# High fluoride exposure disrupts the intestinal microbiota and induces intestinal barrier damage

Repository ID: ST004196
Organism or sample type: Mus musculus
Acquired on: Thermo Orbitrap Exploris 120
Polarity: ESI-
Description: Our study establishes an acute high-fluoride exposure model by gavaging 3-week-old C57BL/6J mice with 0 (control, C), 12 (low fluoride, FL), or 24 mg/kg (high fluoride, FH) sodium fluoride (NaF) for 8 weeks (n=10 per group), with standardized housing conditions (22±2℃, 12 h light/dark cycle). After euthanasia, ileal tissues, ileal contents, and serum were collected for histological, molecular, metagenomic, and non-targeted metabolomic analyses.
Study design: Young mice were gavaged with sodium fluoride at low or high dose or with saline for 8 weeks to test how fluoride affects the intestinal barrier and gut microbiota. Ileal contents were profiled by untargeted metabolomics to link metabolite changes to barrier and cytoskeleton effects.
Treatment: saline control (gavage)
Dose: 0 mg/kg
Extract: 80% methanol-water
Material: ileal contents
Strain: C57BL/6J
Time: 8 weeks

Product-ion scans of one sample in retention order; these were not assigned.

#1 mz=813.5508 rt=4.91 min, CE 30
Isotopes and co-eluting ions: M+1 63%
405.263 100 | 406.267 3 | 407.279 58 | 408.282 2

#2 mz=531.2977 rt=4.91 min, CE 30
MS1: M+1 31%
59.034 4 | 531.298 100

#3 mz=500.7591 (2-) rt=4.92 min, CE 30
295.608 2 | 296.112 2 | 296.616 100 | 297.118 24 | 297.618 2

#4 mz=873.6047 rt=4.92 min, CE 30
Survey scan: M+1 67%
435.311 1 | 465.316 100 | 466.320 6

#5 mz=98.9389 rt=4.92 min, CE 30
49.929 1 | 55.019 1 | 59.066 1 | 83.024 1 | 98.939 100

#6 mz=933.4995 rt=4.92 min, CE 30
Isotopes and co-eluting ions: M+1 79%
116.928 91 | 152.995 10 | 212.953 4 | 407.281 4 | 437.267 8 | 438.270 5 | 524.301 16 | 525.247 100 | 527.263 6 | 836.355 4

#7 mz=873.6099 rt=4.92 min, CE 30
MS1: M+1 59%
435.312 1 | 464.307 1 | 465.316 100 | 466.321 6

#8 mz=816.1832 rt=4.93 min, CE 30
407.279 100 | 408.282 15

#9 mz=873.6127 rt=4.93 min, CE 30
435.310 1 | 465.317 100 | 466.320 5

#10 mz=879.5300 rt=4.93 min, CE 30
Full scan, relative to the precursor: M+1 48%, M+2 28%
471.240 100 | 471.311 11 | 472.243 71 | 472.315 6 | 473.241 6

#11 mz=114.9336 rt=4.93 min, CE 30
97.930 2 | 99.926 6 | 114.934 100

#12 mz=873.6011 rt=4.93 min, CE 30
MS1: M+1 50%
465.316 100 | 466.320 5

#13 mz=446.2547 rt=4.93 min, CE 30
79.958 5 | 120.012 6 | 146.021 5 | 177.150 4 | 301.372 5 | 329.225 5 | 407.279 10 | 408.282 100 | 410.291 6

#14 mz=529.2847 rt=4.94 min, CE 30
96.960 2 | 491.199 1 | 529.282 100

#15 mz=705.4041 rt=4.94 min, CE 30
296.109 5 | 296.705 3 | 297.118 100 | 298.117 2

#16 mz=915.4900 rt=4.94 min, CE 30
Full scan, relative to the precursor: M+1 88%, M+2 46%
100.934 2 | 116.928 3 | 152.995 1 | 407.279 4 | 461.197 1 | 471.182 6 | 489.193 11 | 490.193 1 | 505.318 2 | 506.299 4 | 507.204 100 | 507.322 10 | 508.206 9 | 869.485 8 | 870.481 1

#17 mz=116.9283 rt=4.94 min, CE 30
73.029 1 | 99.926 2 | 116.928 100

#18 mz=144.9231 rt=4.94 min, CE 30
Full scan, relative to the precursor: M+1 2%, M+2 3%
100.933 100 | 101.934 2 | 144.923 2

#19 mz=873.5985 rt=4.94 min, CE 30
435.310 1 | 464.307 1 | 465.313 100 | 466.317 6

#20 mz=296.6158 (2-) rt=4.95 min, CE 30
96.960 4 | 296.616 100 | 496.273 3 | 497.279 1

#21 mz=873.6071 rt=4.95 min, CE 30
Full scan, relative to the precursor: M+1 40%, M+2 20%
407.278 1 | 464.307 1 | 465.312 100 | 466.315 7

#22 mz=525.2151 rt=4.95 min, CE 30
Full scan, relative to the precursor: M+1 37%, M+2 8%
78.986 12 | 80.965 6 | 96.960 40 | 98.956 10 | 116.928 100 | 117.928 60 | 118.926 48 | 119.034 10 | 152.995 13 | 187.972 4 | 288.266 4 | 338.800 4 | 340.896 3 | 447.307 4 | 473.194 6 | 490.199 4 | 491.204 25

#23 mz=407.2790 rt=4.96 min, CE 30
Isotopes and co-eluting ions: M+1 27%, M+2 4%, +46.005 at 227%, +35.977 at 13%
407.136 1 | 407.278 100 | 407.391 1 | 407.420 1

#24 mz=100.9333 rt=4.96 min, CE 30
99.926 1 | 100.933 100 | 101.024 1

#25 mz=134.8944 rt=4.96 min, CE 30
134.867 3 | 134.894 100 | 134.922 1

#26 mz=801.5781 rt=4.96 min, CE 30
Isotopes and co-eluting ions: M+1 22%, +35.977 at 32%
391.284 2 | 392.288 3 | 393.293 1 | 407.279 76 | 408.282 100 | 409.285 38 | 410.288 1

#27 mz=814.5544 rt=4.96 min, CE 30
405.264 7 | 406.267 4 | 407.278 100 | 408.282 5

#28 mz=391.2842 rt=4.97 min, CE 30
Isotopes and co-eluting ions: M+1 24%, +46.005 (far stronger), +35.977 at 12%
391.178 2 | 391.283 100 | 391.388 1 | 391.417 1

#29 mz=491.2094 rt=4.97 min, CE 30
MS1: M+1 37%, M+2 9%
100.933 3 | 116.928 6 | 429.208 1 | 433.259 1 | 447.218 1 | 473.199 5 | 491.209 100

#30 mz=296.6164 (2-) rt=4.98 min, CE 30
96.960 3 | 296.616 100 | 496.273 3 | 497.276 1
